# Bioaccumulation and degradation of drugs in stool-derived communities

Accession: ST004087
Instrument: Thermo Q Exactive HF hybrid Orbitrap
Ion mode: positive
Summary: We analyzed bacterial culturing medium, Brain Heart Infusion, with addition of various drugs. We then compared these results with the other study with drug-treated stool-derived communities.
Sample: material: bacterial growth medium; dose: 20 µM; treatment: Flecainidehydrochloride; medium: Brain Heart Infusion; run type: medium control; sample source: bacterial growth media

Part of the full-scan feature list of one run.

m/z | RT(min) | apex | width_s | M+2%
119.090 | 0.44 | 5.4e5 | 11 | -
175.087 | 0.44 | 4.9e5 | 4 | -
106.050 | 0.44 | 4.6e5 | 12 | -
154.074 | 0.44 | 4.4e5 | 2 | -
168.066 | 0.44 | 3.9e5 | 3 | -
183.113 | 0.44 | 2.9e6 | 7 | -
168.102 | 0.44 | 1.3e6 | 8 | -
178.086 | 0.44 | 1.2e6 | 3 | -
88.076 | 0.44 | 1.0e6 | 5 | -
146.081 | 0.44 | 9.5e5 | 2 | -
182.118 | 0.44 | 9.4e5 | 6 | -
61.281 | 0.44 | 8.0e5 | 2 | -
83.061 | 0.44 | 5.8e5 | 9 | -
169.134 | 0.44 | 4.1e5 | 5 | -
354.932 | 0.44 | 3.9e5 | 7 | -
210.113 | 0.45 | 2.4e6 | 6 | -
194.154 | 0.45 | 2.0e6 | 85 | -
158.081 | 0.45 | 1.4e6 | 9 | -
160.076 | 0.45 | 7.8e5 | 3 | -
311.196 | 0.45 | 7.6e5 | 2 | -
186.113 | 0.45 | 6.8e5 | 5 | -
127.087 | 0.45 | 5.6e5 | 3 | -
189.102 | 0.45 | 5.5e5 | 3 | -
124.039 | 0.45 | 4.6e5 | 3 | -
326.047 | 0.45 | 4.1e5 | 3 | -
384.064 | 0.45 | 3.9e5 | 2 | -
119.061 | 0.45 | 3.5e5 | 2 | -
220.145 | 0.46 | 3.0e6 | 7 | -
124.076 | 0.46 | 2.5e6 | 3 | -
370.052 | 0.46 | 2.1e6 | 3 | -
151.087 | 0.46 | 1.8e6 | 7 | -
133.076 | 0.46 | 1.8e6 | 2 | -
108.081 | 0.46 | 1.8e6 | 2 | -
188.074 | 0.46 | 1.6e6 | 7 | -
188.093 | 0.46 | 1.2e6 | 2 | -
130.086 | 0.46 | 1.2e6 | 9 | -
300.171 | 0.46 | 1.1e6 | 3 | -
192.113 | 0.46 | 9.5e5 | 2 | -
268.051 | 0.46 | 6.9e5 | 2 | -
215.139 | 0.46 | 6.3e5 | 7 | -
126.055 | 0.46 | 5.3e5 | 7 | -
267.110 | 0.46 | 4.7e5 | 2 | -
385.926 | 0.46 | 1.9e6 | 3 | -
140.107 | 0.46 | 9.4e5 | 2 | -
286.155 | 0.46 | 8.6e5 | 3 | -
201.991 | 0.46 | 8.2e5 | 5 | -
171.149 | 0.46 | 7.9e5 | 13 | -
198.124 | 0.46 | 7.4e5 | 7 | -
104.071 | 0.46 | 6.6e5 | 13 | -
175.119 | 0.46 | 5.0e5 | 3 | -
410.171 | 0.46 | 4.6e5 | 4 | -
360.023 | 0.46 | 4.1e5 | 2 | -
182.129 | 0.46 | 4.0e5 | 5 | -
336.085 | 0.46 | 3.6e5 | 5 | -
162.066 | 0.47 | 4.2e6 | 6 | -
281.022 | 0.47 | 2.8e6 | 5 | -
128.071 | 0.47 | 2.6e6 | 7 | 15
239.995 | 0.47 | 2.4e6 | 5 | -
61.040 | 0.47 | 1.2e6 | 8 | -
379.106 | 0.47 | 8.5e5 | 6 | -
427.062 | 0.47 | 6.0e5 | 2 | -
147.984 | 0.47 | 3.4e5 | 5 | -
255.077 | 0.48 | 2.6e6 | 2 | -
138.055 | 0.48 | 1.7e6 | 7 | -
233.103 | 0.48 | 1.5e6 | 6 | -
172.956 | 0.48 | 7.1e5 | 5 | -
147.092 | 0.48 | 5.5e5 | 4 | -
379.963 | 0.48 | 3.6e5 | 2 | -
257.143 | 0.48 | 1.8e6 | 5 | -
201.124 | 0.48 | 1.1e6 | 2 | -
384.347 | 0.48 | 5.3e5 | 7 | -
239.011 | 0.48 | 5.0e5 | 4 | -
224.128 | 0.48 | 4.1e5 | 9 | -
105.954 | 0.48 | 3.6e5 | 5 | -
276.123 | 0.48 | 3.3e5 | 2 | -
315.192 | 0.49 | 1.1e6 | 2 | -
194.129 | 0.49 | 1.1e6 | 7 | -
228.123 | 0.49 | 9.6e5 | 4 | -
230.175 | 0.49 | 9.0e5 | 2 | -
317.207 | 0.49 | 7.7e5 | 2 | -
246.113 | 0.49 | 3.8e5 | 5 | -
100.112 | 0.49 | 3.8e5 | 6 | -
282.025 | 0.49 | 3.6e5 | 4 | -
354.239 | 0.50 | 1.4e6 | 2 | -
196.097 | 0.50 | 1.0e6 | 9 | -
327.192 | 0.50 | 9.6e5 | 3 | -
206.129 | 0.50 | 8.7e5 | 6 | -
265.015 | 0.50 | 3.4e5 | 4 | -
155.974 | 0.50 | 1.8e6 | 2 | -
301.176 | 0.50 | 1.7e6 | 2 | -
199.001 | 0.50 | 1.1e6 | 3 | -
303.043 | 0.50 | 1.1e6 | 2 | -
199.189 | 0.50 | 1.1e6 | 14 | -
216.160 | 0.50 | 9.7e5 | 2 | -
297.053 | 0.50 | 7.7e5 | 4 | -
173.985 | 0.50 | 5.6e5 | 2 | -
338.342 | 0.50 | 4.4e5 | 6 | -
262.108 | 0.50 | 4.2e5 | 3 | -
342.932 | 0.50 | 3.8e5 | 2 | -
149.023 | 0.50 | 3.8e5 | 6 | -
197.001 | 0.51 | 4.4e6 | 3 | -
253.155 | 0.51 | 1.0e6 | 4 | -
340.223 | 0.51 | 9.5e5 | 3 | -
264.160 | 0.51 | 6.8e5 | 3 | -
442.984 | 0.51 | 4.6e5 | 3 | -
537.536 | 0.51 | 3.4e5 | 6 | -
266.150 | 0.51 | 3.3e5 | 5 | -
124.087 | 0.51 | 3.8e6 | 5 | -
163.070 | 0.51 | 4.5e5 | 5 | -
156.066 | 0.51 | 4.2e5 | 6 | -
60.045 | 0.52 | 4.6e6 | 5 | -
164.071 | 0.52 | 2.6e6 | 7 | -
111.021 | 0.52 | 1.5e6 | 4 | -
215.085 | 0.52 | 1.3e6 | 7 | -
110.522 | 0.52 | 9.3e5 | 4 | -
287.160 | 0.52 | 8.0e5 | 3 | -
207.124 | 0.52 | 4.7e5 | 5 | -
214.144 | 0.52 | 4.3e5 | 3 | -
156.138 | 0.52 | 3.2e5 | 4 | -
257.186 | 0.53 | 4.3e6 | 3 | -
144.102 | 0.53 | 2.1e6 | 5 | -
116.071 | 0.53 | 2.0e6 | 10 | -
121.076 | 0.53 | 2.0e6 | 5 | -
236.128 | 0.53 | 1.9e6 | 3 | -
185.129 | 0.53 | 1.9e6 | 5 | -
155.082 | 0.53 | 1.8e6 | 5 | -
326.080 | 0.53 | 1.8e6 | 6 | -
172.097 | 0.53 | 1.3e6 | 5 | -
166.098 | 0.53 | 1.2e6 | 2 | -
120.081 | 0.53 | 1.2e6 | 11 | -
158.118 | 0.53 | 1.1e6 | 6 | -
326.207 | 0.53 | 7.9e5 | 3 | -
226.108 | 0.53 | 7.5e5 | 3 | -
214.107 | 0.53 | 7.0e5 | 5 | -
112.018 | 0.53 | 6.1e5 | 3 | -
324.192 | 0.53 | 6.0e5 | 3 | -
237.124 | 0.53 | 5.3e5 | 5 | -
269.150 | 0.53 | 5.0e5 | 5 | -
70.066 | 0.53 | 4.8e5 | 7 | -
74.061 | 0.53 | 4.8e5 | 6 | -
158.154 | 0.53 | 4.2e5 | 6 | -
258.134 | 0.53 | 3.6e5 | 2 | -
356.255 | 0.53 | 3.8e6 | 2 | -
271.202 | 0.53 | 2.2e6 | 3 | -
239.139 | 0.53 | 1.6e6 | 3 | -
212.092 | 0.53 | 1.4e6 | 5 | -
398.229 | 0.53 | 1.4e6 | 2 | -
275.139 | 0.53 | 1.4e6 | 3 | -
98.060 | 0.53 | 1.3e6 | 5 | -
243.170 | 0.53 | 1.1e6 | 4 | -
390.239 | 0.53 | 9.9e5 | 2 | -
310.049 | 0.53 | 9.8e5 | 2 | -
291.170 | 0.53 | 9.2e5 | 3 | -
312.064 | 0.53 | 8.4e5 | 2 | -
265.155 | 0.53 | 7.9e5 | 2 | -
299.160 | 0.53 | 7.2e5 | 3 | -
343.223 | 0.53 | 7.1e5 | 2 | -
200.092 | 0.53 | 6.9e5 | 3 | -
211.108 | 0.53 | 6.8e5 | 5 | -
212.128 | 0.53 | 6.5e5 | 3 | -
410.229 | 0.53 | 6.4e5 | 2 | -
289.176 | 0.53 | 6.4e5 | 3 | -
279.170 | 0.53 | 6.4e5 | 2 | -
185.074 | 0.53 | 6.1e5 | 3 | -
273.145 | 0.53 | 5.9e5 | 3 | -
475.259 | 0.53 | 5.9e5 | 2 | -
267.134 | 0.53 | 5.5e5 | 4 | -
180.113 | 0.53 | 5.4e5 | 3 | -
367.107 | 0.53 | 5.0e5 | 5 | -
167.090 | 0.53 | 4.6e5 | 7 | -
373.962 | 0.53 | 4.0e5 | 2 | -
303.010 | 0.53 | 3.9e5 | 2 | -
368.090 | 0.53 | 3.8e5 | 2 | -
199.108 | 0.53 | 3.7e5 | 6 | -
313.176 | 0.53 | 3.7e5 | 3 | -
228.008 | 0.53 | 3.7e5 | 6 | -
255.134 | 0.53 | 3.3e5 | 3 | -
136.062 | 0.53 | 3.3e5 | 7 | -
169.097 | 0.54 | 3.2e6 | 2 | -
97.040 | 0.54 | 2.0e6 | 4 | -
285.144 | 0.54 | 1.9e6 | 3 | -
188.128 | 0.54 | 1.9e6 | 3 | -
452.183 | 0.54 | 1.8e6 | 2 | -
342.239 | 0.54 | 1.1e6 | 3 | -
171.113 | 0.54 | 9.9e5 | 2 | -
222.113 | 0.54 | 4.6e5 | 3 | -
271.108 | 0.54 | 3.7e5 | 2 | -
241.118 | 0.54 | 3.4e5 | 6 | -
305.186 | 0.54 | 3.4e5 | 4 | -
169.061 | 0.55 | 1.9e6 | 2 | -
152.034 | 0.55 | 1.9e6 | 2 | -
230.139 | 0.55 | 1.7e6 | 4 | -
112.076 | 0.55 | 1.7e6 | 5 | -
227.011 | 0.55 | 1.2e6 | 2 | -
258.145 | 0.55 | 8.2e5 | 3 | -
275.160 | 0.55 | 8.2e5 | 3 | -
402.075 | 0.55 | 7.7e5 | 2 | -
116.082 | 0.55 | 5.9e5 | 2 | -
321.181 | 0.55 | 5.6e5 | 3 | -
141.102 | 0.55 | 4.7e5 | 5 | -
437.276 | 0.55 | 4.4e5 | 2 | -
277.155 | 0.55 | 3.6e5 | 3 | -
224.092 | 0.55 | 3.5e5 | 5 | -
117.006 | 0.55 | 4.0e6 | 2 | -
196.957 | 0.55 | 3.5e6 | 3 | -
128.514 | 0.55 | 3.3e6 | 2 | -
217.977 | 0.55 | 2.6e6 | 3 | -
319.186 | 0.55 | 2.5e6 | 3 | -
301.212 | 0.55 | 2.0e6 | 2 | -
453.307 | 0.55 | 1.7e6 | 3 | -
167.082 | 0.55 | 1.7e6 | 2 | -
199.144 | 0.55 | 1.4e6 | 2 | -
176.951 | 0.55 | 1.0e6 | 1 | -
241.027 | 0.55 | 9.2e5 | 2 | -
406.195 | 0.55 | 8.5e5 | 2 | -
233.988 | 0.55 | 7.6e5 | 2 | -
300.202 | 0.55 | 7.1e5 | 2 | -
398.265 | 0.55 | 7.0e5 | 2 | -
213.124 | 0.55 | 4.7e5 | 3 | -
255.170 | 0.55 | 4.7e5 | 3 | -
487.292 | 0.55 | 4.6e5 | 2 | -
259.165 | 0.55 | 4.6e5 | 3 | -
269.186 | 0.55 | 4.5e5 | 6 | -
238.107 | 0.55 | 4.3e5 | 2 | -
256.175 | 0.55 | 3.7e5 | 2 | -
329.207 | 0.55 | 3.4e5 | 2 | -
252.123 | 0.56 | 4.6e6 | 4 | -
287.197 | 0.56 | 3.7e6 | 3 | -
147.008 | 0.56 | 3.1e6 | 3 | -
175.983 | 0.56 | 2.6e6 | 11 | -
158.063 | 0.56 | 2.2e6 | 6 | -
232.064 | 0.56 | 9.4e5 | 5 | -
192.102 | 0.56 | 8.5e5 | 10 | -
135.500 | 0.57 | 4.5e6 | 2 | -
365.903 | 0.57 | 2.1e6 | 6 | -
134.956 | 0.57 | 1.4e6 | 3 | -
135.055 | 0.57 | 8.8e5 | 3 | -
221.973 | 0.57 | 2.7e6 | 4 | -
324.876 | 0.57 | 1.4e6 | 3 | -
164.074 | 0.57 | 1.1e6 | 1 | -
258.955 | 0.58 | 4.5e6 | 5 | -
402.890 | 0.58 | 3.7e6 | 5 | -
63.007 | 0.58 | 2.5e6 | 2 | -
246.931 | 0.58 | 1.7e6 | 5 | -
223.968 | 0.58 | 1.1e6 | 3 | -
254.965 | 0.59 | 4.7e6 | 6 | -
161.027 | 0.59 | 2.2e6 | 4 | -
81.004 | 0.59 | 2.0e6 | 3 | -
145.986 | 0.60 | 4.4e6 | 4 | -
145.489 | 0.60 | 1.4e6 | 4 | -
373.008 | 0.60 | 2.9e6 | 2 | -
165.501 | 0.60 | 2.8e6 | 4 | -
63.007 | 0.60 | 2.8e6 | 4 | -
157.588 | 0.60 | 1.8e6 | 2 | -
156.485 | 0.60 | 1.8e6 | 3 | -
62.019 | 0.61 | 4.0e6 | 7 | -
255.963 | 0.61 | 2.2e6 | 7 | -
143.990 | 0.61 | 2.0e6 | 3 | -
65.994 | 0.61 | 2.3e6 | 7 | -
83.017 | 0.61 | 2.1e6 | 8 | -
124.076 | 0.62 | 3.8e6 | 5 | -
118.458 | 0.62 | 1.2e6 | 5 | -
162.077 | 0.63 | 2.8e6 | 5 | -
81.004 | 0.63 | 2.7e6 | 7 | -
115.050 | 0.63 | 2.5e6 | 5 | -
225.124 | 0.63 | 1.3e6 | 5 | -
62.990 | 0.63 | 3.8e6 | 8 | -
96.048 | 0.63 | 1.9e6 | 7 | -
274.184 | 0.64 | 1.3e6 | 4 | -
154.086 | 0.65 | 4.3e6 | 7 | -
168.102 | 0.65 | 1.9e6 | 5 | -
305.171 | 0.65 | 3.3e6 | 7 | -
146.060 | 0.65 | 3.0e6 | 6 | -
160.097 | 0.65 | 2.9e6 | 2 | -
273.181 | 0.65 | 2.0e6 | 7 | -
186.076 | 0.65 | 2.0e6 | 2 | -
292.104 | 0.65 | 1.6e6 | 2 | -
138.091 | 0.67 | 3.6e6 | 9 | -
204.123 | 0.67 | 2.3e6 | 5 | -
336.166 | 0.67 | 1.1e6 | 2 | -
147.007 | 0.67 | 2.0e6 | 5 | -
197.129 | 0.67 | 1.8e6 | 5 | -
275.160 | 0.67 | 8.5e5 | 4 | -
126.091 | 0.67 | 7.9e5 | 4 | -
170.081 | 0.67 | 7.0e5 | 3 | -
339.137 | 0.68 | 3.3e6 | 3 | -
126.494 | 0.68 | 2.0e6 | 3 | -
167.081 | 0.69 | 4.1e6 | 3 | -
236.963 | 0.69 | 4.5e6 | 4 | -
188.092 | 0.69 | 1.4e6 | 4 | -
172.097 | 0.69 | 1.2e6 | 2 | -
421.244 | 0.69 | 9.2e5 | 4 | -
378.038 | 0.69 | 8.1e5 | 2 | -
108.001 | 0.69 | 7.4e5 | 4 | -
149.071 | 0.70 | 3.1e6 | 6 | -
207.186 | 0.70 | 2.4e6 | 6 | -
217.977 | 0.70 | 2.3e6 | 6 | -
108.045 | 0.70 | 1.6e6 | 4 | -
120.081 | 0.70 | 1.2e6 | 8 | -
370.234 | 0.70 | 1.0e6 | 7 | -
241.082 | 0.70 | 1.0e6 | 2 | -
361.048 | 0.70 | 7.9e5 | 3 | -
255.963 | 0.70 | 6.8e5 | 3 | -
97.040 | 0.70 | 5.9e5 | 6 | -
301.118 | 0.71 | 1.4e6 | 2 | -
135.055 | 0.71 | 1.1e6 | 3 | -
227.139 | 0.71 | 3.8e6 | 6 | -
117.006 | 0.71 | 2.8e6 | 5 | -
173.129 | 0.72 | 3.8e6 | 6 | -
122.097 | 0.72 | 3.3e6 | 4 | -
128.071 | 0.72 | 2.2e6 | 6 | -
229.155 | 0.72 | 1.7e6 | 6 | -
199.975 | 0.72 | 1.2e6 | 3 | -
198.113 | 0.72 | 8.7e5 | 9 | -
239.139 | 0.72 | 8.5e5 | 5 | -
120.066 | 0.72 | 7.2e5 | 29 | -
180.942 | 0.72 | 6.1e5 | 5 | -
168.063 | 0.72 | 2.8e6 | 2 | -
128.514 | 0.72 | 2.6e6 | 4 | -
213.102 | 0.72 | 1.0e6 | 4 | -
342.075 | 0.72 | 7.7e5 | 4 | -
177.102 | 0.72 | 5.9e5 | 3 | -
241.170 | 0.73 | 1.6e6 | 5 | -
263.999 | 0.73 | 1.3e6 | 2 | -
139.988 | 0.73 | 1.3e6 | 19 | -
236.095 | 0.73 | 9.6e5 | 3 | -
301.048 | 0.73 | 7.3e5 | 3 | -
191.139 | 0.73 | 6.9e5 | 2 | -
248.672 | 0.73 | 5.3e5 | 4 | -
132.066 | 0.73 | 4.3e5 | 4 | -
114.055 | 0.74 | 1.8e6 | 4 | -
511.256 | 0.74 | 1.1e6 | 3 | -
331.915 | 0.74 | 9.6e5 | 2 | -
291.135 | 0.74 | 6.8e5 | 4 | -
163.087 | 0.74 | 5.2e5 | 2 | -
224.139 | 0.74 | 4.6e5 | 4 | -
156.066 | 0.74 | 2.9e6 | 3 | -
309.156 | 0.74 | 8.1e5 | 4 | -
237.123 | 0.74 | 6.4e5 | 5 | -
296.069 | 0.74 | 5.2e5 | 3 | -
209.944 | 0.74 | 4.0e5 | 2 | -
415.998 | 0.74 | 3.3e5 | 3 | -
98.060 | 0.75 | 4.7e6 | 2 | -
174.076 | 0.75 | 1.6e6 | 2 | -
201.123 | 0.75 | 1.4e6 | 5 | -
159.113 | 0.75 | 1.2e6 | 6 | -
196.058 | 0.75 | 6.4e5 | 2 | -
79.220 | 0.75 | 4.2e5 | 3 | -
358.234 | 0.75 | 3.5e5 | 3 | -
88.112 | 0.76 | 3.8e6 | 10 | -
184.986 | 0.76 | 3.7e6 | 20 | -
70.066 | 0.76 | 8.3e5 | 8 | -
223.988 | 0.76 | 8.2e5 | 8 | -
439.132 | 0.76 | 6.3e5 | 2 | -
212.074 | 0.76 | 3.3e5 | 3 | -
169.076 | 0.77 | 4.2e6 | 3 | -
414.997 | 0.77 | 2.1e6 | 10 | -
296.135 | 0.77 | 7.4e5 | 3 | -
288.134 | 0.77 | 7.4e5 | 6 | -
345.079 | 0.77 | 4.4e5 | 2 | -
227.154 | 0.77 | 4.2e6 | 6 | -
158.081 | 0.77 | 1.6e6 | 5 | -
415.308 | 0.77 | 1.5e6 | 5 | -
291.155 | 0.77 | 1.2e6 | 5 | -
111.021 | 0.77 | 9.8e5 | 13 | -
261.145 | 0.77 | 9.8e5 | 7 | -
359.265 | 0.77 | 7.6e5 | 3 | -
200.092 | 0.77 | 4.0e5 | 3 | -
96.045 | 0.77 | 3.7e5 | 3 | -
285.144 | 0.77 | 3.6e5 | 2 | -
115.123 | 0.77 | 3.3e5 | 2 | -
247.108 | 0.78 | 7.6e5 | 4 | -
130.159 | 0.78 | 7.3e5 | 9 | -
269.114 | 0.78 | 7.0e5 | 3 | -
358.057 | 0.78 | 6.4e5 | 5 | -
283.165 | 0.78 | 3.6e5 | 5 | -
112.076 | 0.78 | 3.4e5 | 4 | -
205.170 | 0.79 | 4.3e6 | 6 | -
176.092 | 0.79 | 2.0e6 | 2 | -
257.150 | 0.79 | 1.5e6 | 5 | -
84.081 | 0.79 | 1.4e6 | 8 | -
186.981 | 0.79 | 1.4e6 | 18 | -
328.915 | 0.79 | 1.3e6 | 9 | -
180.102 | 0.79 | 9.8e5 | 6 | -
210.113 | 0.79 | 5.5e5 | 6 | -
280.181 | 0.79 | 4.6e5 | 5 | -
111.056 | 0.79 | 4.2e5 | 4 | -
136.076 | 0.79 | 4.2e5 | 3 | -
138.995 | 0.79 | 2.6e6 | 15 | -
79.008 | 0.79 | 2.0e6 | 4 | -
110.065 | 0.79 | 1.8e6 | 5 | -
197.092 | 0.79 | 1.5e6 | 3 | -
130.086 | 0.79 | 1.5e6 | 6 | -
321.069 | 0.79 | 1.4e6 | 4 | -
287.889 | 0.79 | 8.3e5 | 8 | -
255.134 | 0.79 | 7.7e5 | 8 | -
238.107 | 0.79 | 7.3e5 | 7 | -
181.988 | 0.79 | 7.1e5 | 13 | -
235.108 | 0.79 | 6.3e5 | 7 | -
194.104 | 0.79 | 5.6e5 | 3 | -
